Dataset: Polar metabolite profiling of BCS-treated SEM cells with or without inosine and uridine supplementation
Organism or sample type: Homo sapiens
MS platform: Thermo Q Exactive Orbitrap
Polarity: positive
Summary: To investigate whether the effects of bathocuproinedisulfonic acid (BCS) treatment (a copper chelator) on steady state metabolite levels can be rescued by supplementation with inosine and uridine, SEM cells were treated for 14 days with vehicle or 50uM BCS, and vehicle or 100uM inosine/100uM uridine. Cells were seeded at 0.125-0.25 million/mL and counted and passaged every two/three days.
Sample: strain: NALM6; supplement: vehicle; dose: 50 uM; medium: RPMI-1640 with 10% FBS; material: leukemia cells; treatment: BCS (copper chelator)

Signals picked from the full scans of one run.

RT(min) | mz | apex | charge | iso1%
10.05 | 287.064 | 1.5e5 | - | -
10.05 | 349.087 | 1.4e5 | - | -
10.05 | 225.039 | 1.3e5 | - | -
10.05 | 470.114 | 1.3e5 | - | -
10.05 | 411.113 | 1.2e5 | - | -
10.05 | 438.095 | 1.1e5 | - | -
10.05 | 139.039 | 1.0e5 | - | -
10.05 | 476.033 | 9.5e4 | - | -
10.05 | 123.080 | 8.9e4 | - | -
10.07 | 442.063 | 1.0e6 | 1 | 14
10.07 | 212.067 | 5.3e5 | - | -
10.07 | 441.066 | 2.8e5 | - | -
10.07 | 167.034 | 1.7e5 | - | -
10.07 | 367.098 | 1.6e5 | - | -
10.07 | 211.064 | 1.4e5 | - | -
10.07 | 343.039 | 1.1e5 | - | -
10.07 | 138.091 | 9.0e4 | - | -
10.07 | 336.091 | 8.3e4 | - | -
10.09 | 231.097 | 9.9e5 | - | -
10.09 | 304.066 | 8.2e5 | 1 | 13
10.09 | 275.087 | 7.2e5 | - | -
10.09 | 276.071 | 7.2e5 | - | -
10.09 | 366.066 | 5.4e5 | - | -
10.09 | 277.103 | 4.7e5 | - | -
10.09 | 319.077 | 4.5e5 | - | -
10.09 | 405.009 | 4.1e5 | - | -
10.09 | 339.103 | 4.0e5 | - | -
10.09 | 249.108 | 3.9e5 | - | -
10.09 | 334.076 | 3.4e5 | - | -
10.09 | 364.097 | 2.8e5 | - | -
10.09 | 415.098 | 2.6e5 | - | -
10.09 | 201.039 | 1.8e5 | - | -
10.09 | 286.055 | 1.6e5 | - | -
10.09 | 245.077 | 1.5e5 | - | -
10.09 | 462.992 | 1.3e5 | - | -
10.09 | 390.102 | 1.1e5 | - | -
10.11 | 303.047 | 7.0e5 | 1 | 12
10.11 | 246.985 | 6.3e5 | - | -
10.11 | 444.101 | 4.3e5 | - | -
10.11 | 330.102 | 2.3e5 | - | -
10.11 | 448.119 | 2.2e5 | - | -
10.11 | 191.019 | 2.0e5 | - | -
10.11 | 213.039 | 1.9e5 | - | -
10.11 | 680.478 | 1.4e5 | - | -
10.11 | 361.076 | 1.4e5 | - | -
10.11 | 426.068 | 1.4e5 | - | -
10.11 | 424.108 | 1.1e5 | - | -
10.11 | 381.102 | 9.8e4 | - | -
10.11 | 291.032 | 9.7e4 | - | -
10.11 | 420.319 | 9.0e4 | - | -
10.11 | 147.029 | 8.0e4 | - | -
10.13 | 363.092 | 4.2e5 | - | -
10.13 | 335.058 | 3.3e5 | - | -
10.13 | 584.088 | 2.7e5 | - | -
10.13 | 313.066 | 1.1e5 | - | -
10.13 | 142.123 | 9.7e4 | - | -
10.13 | 156.102 | 9.5e4 | - | -
10.13 | 212.085 | 8.1e4 | - | -
10.13 | 189.196 | 7.9e4 | - | -
10.15 | 422.035 | 1.7e5 | - | -
10.15 | 172.116 | 1.1e5 | - | -
10.15 | 155.010 | 8.6e4 | - | -
10.15 | 428.384 | 7.0e4 | - | -
10.17 | 102.128 | 6.1e5 | - | -
10.17 | 627.948 | 5.4e5 | 1 | 20
10.17 | 759.974 | 2.6e5 | - | -
10.17 | 426.090 | 2.3e5 | - | -
10.17 | 295.065 | 2.2e5 | - | -
10.17 | 746.097 | 2.0e5 | - | -
10.17 | 286.076 | 1.8e5 | - | -
10.17 | 166.086 | 9.4e4 | - | -
10.19 | 337.171 | 3.7e5 | - | -
10.19 | 333.093 | 2.3e5 | - | -
10.19 | 200.040 | 2.1e5 | - | -
10.19 | 508.042 | 1.6e5 | - | -
10.19 | 81.998 | 1.5e5 | - | -
10.19 | 155.034 | 1.5e5 | - | -
10.19 | 150.112 | 1.3e5 | - | -
10.19 | 241.067 | 1.2e5 | - | -
10.19 | 525.030 | 1.1e5 | - | -
10.19 | 139.018 | 8.0e4 | - | -
10.19 | 353.324 | 7.8e4 | - | -
10.21 | 348.070 | 5.0e5 | - | -
10.21 | 345.112 | 3.4e5 | - | -
10.21 | 620.435 | 1.9e5 | - | -
10.21 | 463.097 | 1.4e5 | - | -
10.21 | 310.076 | 1.2e5 | - | -
10.21 | 403.118 | 1.2e5 | - | -
10.21 | 345.081 | 1.2e5 | - | -
10.21 | 563.922 | 1.1e5 | - | -
10.23 | 152.056 | 2.6e5 | - | -
10.23 | 165.051 | 2.1e5 | - | -
10.23 | 589.009 | 2.1e5 | - | -
10.23 | 564.920 | 1.5e5 | - | -
10.23 | 176.038 | 1.3e5 | - | -
10.23 | 207.061 | 1.1e5 | - | -
10.25 | 364.065 | 1.0e6 | - | -
10.25 | 546.999 | 3.0e5 | - | -
10.25 | 280.066 | 1.1e5 | - | -
10.25 | 399.105 | 1.0e5 | - | -
10.25 | 81.045 | 8.7e4 | - | -
10.25 | 292.066 | 7.5e4 | - | -
10.27 | 322.076 | 8.5e5 | - | -
10.27 | 415.098 | 7.4e5 | - | -
10.27 | 295.113 | 6.0e5 | - | -
10.27 | 195.077 | 5.7e5 | - | -
10.27 | 185.092 | 5.6e5 | - | -
10.27 | 339.103 | 4.3e5 | - | -
10.27 | 214.071 | 4.2e5 | - | -
10.27 | 258.061 | 3.5e5 | - | -
10.27 | 405.113 | 3.0e5 | - | -
10.27 | 245.077 | 2.5e5 | - | -
10.27 | 551.953 | 2.0e5 | - | -
10.27 | 251.095 | 1.2e5 | - | -
10.27 | 268.103 | 1.1e5 | - | -
10.27 | 404.060 | 1.1e5 | - | -
10.27 | 760.976 | 1.0e5 | - | -
10.27 | 386.048 | 9.3e4 | - | -
10.27 | 458.307 | 9.0e4 | - | -
10.27 | 429.109 | 8.1e4 | - | -
10.28 | 247.092 | 7.1e5 | - | -
10.28 | 167.082 | 3.4e5 | - | -
10.28 | 148.080 | 3.0e5 | - | -
10.28 | 142.050 | 1.1e5 | - | -
10.28 | 137.071 | 1.1e5 | - | -
10.28 | 295.211 | 9.1e4 | - | -
10.28 | 283.175 | 8.8e4 | - | -
10.28 | 506.257 | 8.1e4 | - | -
10.30 | 567.969 | 1.2e5 | - | -
10.32 | 135.042 | 1.6e5 | - | -
10.32 | 349.064 | 1.2e5 | - | -
10.32 | 574.000 | 9.0e4 | - | -
10.32 | 518.257 | 8.1e4 | - | -
10.32 | 384.295 | 7.3e4 | - | -
10.34 | 74.024 | 8.3e5 | - | -
10.34 | 381.082 | 7.4e5 | - | -
10.34 | 428.106 | 3.7e5 | - | -
10.34 | 177.044 | 3.0e5 | - | -
10.34 | 134.039 | 2.8e5 | - | -
10.34 | 134.049 | 2.1e5 | - | -
10.34 | 177.112 | 1.8e5 | - | -
10.34 | 195.977 | 1.6e5 | - | -
10.34 | 177.061 | 1.4e5 | - | -
10.34 | 134.051 | 1.3e5 | - | -
10.34 | 308.098 | 1.3e5 | - | -
10.34 | 280.162 | 1.1e5 | - | -
10.34 | 178.950 | 1.0e5 | - | -
10.34 | 256.175 | 1.0e5 | - | -
10.34 | 172.141 | 1.0e5 | - | -
10.36 | 706.014 | 7.1e5 | 1 | 36
10.36 | 178.048 | 3.6e5 | - | -
10.36 | 219.057 | 1.7e5 | - | -
10.36 | 200.067 | 1.6e5 | - | -
10.36 | 175.071 | 1.4e5 | - | -
10.36 | 70.029 | 1.4e5 | - | -
10.36 | 708.487 | 1.1e5 | - | -
10.36 | 735.572 | 1.1e5 | - | -
10.36 | 429.038 | 1.0e5 | - | -
10.36 | 149.060 | 9.1e4 | - | -
10.36 | 758.567 | 7.9e4 | - | -
10.36 | 155.010 | 7.8e4 | - | -
10.36 | 681.481 | 7.7e4 | - | -
10.38 | 215.006 | 3.4e5 | - | -
10.38 | 157.061 | 2.4e5 | - | -
10.38 | 208.170 | 1.3e5 | - | -
10.38 | 526.431 | 9.9e4 | - | -
10.38 | 358.367 | 8.0e4 | - | -
10.38 | 228.232 | 6.4e4 | - | -
10.40 | 131.045 | 9.1e5 | - | -
10.40 | 243.026 | 2.2e5 | - | -
10.40 | 283.018 | 1.7e5 | - | -
10.40 | 333.057 | 1.4e5 | - | -
10.40 | 419.113 | 9.0e4 | - | -
10.40 | 87.055 | 8.6e4 | - | -
10.42 | 134.050 | 2.7e5 | - | -
10.42 | 375.075 | 2.5e5 | - | -
10.42 | 225.016 | 1.5e5 | - | -
10.42 | 437.079 | 1.2e5 | - | -
10.42 | 514.385 | 1.1e5 | - | -
10.42 | 400.305 | 8.1e4 | - | -
10.42 | 216.196 | 6.3e4 | - | -
10.44 | 243.073 | 3.0e5 | - | -
10.44 | 247.056 | 1.9e5 | - | -
10.44 | 230.077 | 1.4e5 | - | -
10.44 | 86.096 | 9.0e4 | - | -
10.44 | 189.196 | 8.7e4 | - | -
10.44 | 134.117 | 7.6e4 | - | -
10.46 | 127.039 | 2.1e5 | - | -
10.46 | 387.033 | 2.0e5 | - | -
10.46 | 176.989 | 1.2e5 | - | -
10.46 | 207.005 | 1.0e5 | - | -
10.46 | 570.457 | 8.6e4 | - | -
10.46 | 790.621 | 7.1e4 | - | -
10.46 | 388.253 | 7.1e4 | - | -
10.46 | 371.315 | 6.6e4 | - | -
10.48 | 391.043 | 3.9e5 | 1 | 23
10.48 | 202.035 | 1.2e5 | - | -
10.48 | 138.066 | 1.2e5 | - | -
10.50 | 260.197 | 1.2e5 | - | -
10.50 | 184.081 | 1.1e5 | - | -
